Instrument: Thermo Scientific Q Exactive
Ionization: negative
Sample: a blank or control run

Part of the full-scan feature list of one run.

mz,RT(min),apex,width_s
356.904,5.44,1.9e4,18
119.077,5.45,5.6e4,8
88.012,5.45,2.3e4,36
144.916,5.46,3.6e4,27
120.988,5.46,2.8e4,21
123.035,5.46,2.7e4,5
480.985,5.46,2.6e4,25
199.061,5.46,1.8e4,10
202.072,5.46,1.8e4,8
224.803,5.47,5.5e4,32
217.108,5.47,5.3e4,11
189.077,5.47,3.8e4,38
96.009,5.47,2.4e4,99
225.994,5.47,2.4e4,65
175.097,5.47,2.2e4,25
463.012,5.47,2.2e4,19
179.035,5.47,2.1e4,11
74.024,5.47,1.9e4,7
328.984,5.48,8.4e4,83
105.955,5.48,6.8e4,6
137.905,5.48,4.3e4,23
398.982,5.48,3.5e4,26
305.023,5.49,1.2e5,78
113.025,5.49,1.0e5,100
112.041,5.49,8.4e4,181
118.994,5.49,5.6e4,5
147.030,5.49,5.1e4,25
158.082,5.49,4.9e4,29
83.001,5.49,4.6e4,5
117.056,5.50,1.7e5,98
154.943,5.50,2.9e4,12
174.077,5.50,2.0e4,7
72.993,5.51,6.3e4,33
130.059,5.51,4.7e4,51
286.916,5.51,3.5e4,2
76.012,5.51,2.9e4,33
165.019,5.51,2.4e4,31
139.040,5.51,2.3e4,14
91.030,5.51,2.1e4,9
128.035,5.52,1.5e5,27
262.955,5.52,8.3e4,3
116.035,5.52,7.6e4,28
133.051,5.52,6.6e4,26
147.066,5.52,6.0e4,31
220.944,5.52,5.8e4,2
213.077,5.52,5.8e4,182
130.051,5.52,5.4e4,27
144.067,5.52,4.3e4,29
85.974,5.52,4.2e4,6
344.958,5.52,3.9e4,4
160.061,5.52,2.5e4,28
171.958,5.53,1.2e5,64
131.071,5.53,1.2e5,196
278.929,5.53,7.1e4,2
84.009,5.53,5.8e4,196
278.986,5.53,4.0e4,3
159.887,5.53,2.7e4,20
168.066,5.53,2.6e4,9
149.046,5.53,2.4e4,7
123.036,5.53,2.3e4,3
165.997,5.53,1.9e4,15
72.009,5.53,1.8e4,18
120.038,5.54,2.3e5,102
220.996,5.54,5.7e4,27
166.014,5.54,4.1e4,30
110.025,5.54,4.1e4,87
158.910,5.54,3.6e4,3
112.923,5.54,3.0e4,11
195.077,5.54,2.6e4,3
95.025,5.54,6.9e4,181
122.061,5.54,6.0e4,4
179.918,5.54,5.5e4,3
124.040,5.54,3.1e4,7
92.034,5.54,2.7e4,34
396.982,5.54,2.6e4,6
225.113,5.54,2.3e4,20
123.009,5.54,2.2e4,34
99.045,5.55,1.3e5,4
241.108,5.55,8.4e4,2
94.030,5.55,4.2e4,181
153.056,5.55,3.6e4,2
187.107,5.55,2.9e4,5
317.160,5.56,1.0e5,9
357.192,5.56,5.2e4,3
516.950,5.56,4.8e4,7
193.108,5.56,3.8e4,17
109.030,5.56,3.7e4,11
191.108,5.56,3.3e4,20
154.015,5.56,2.5e4,4
535.291,5.56,2.4e4,6
158.924,5.57,2.0e5,2
137.996,5.57,7.9e4,7
142.023,5.57,4.2e4,5
158.970,5.58,1.8e5,12
452.901,5.58,1.5e5,6
506.888,5.58,1.2e5,6
356.941,5.58,1.1e5,5
134.943,5.58,1.0e5,7
630.901,5.58,9.8e4,6
219.006,5.58,9.5e4,9
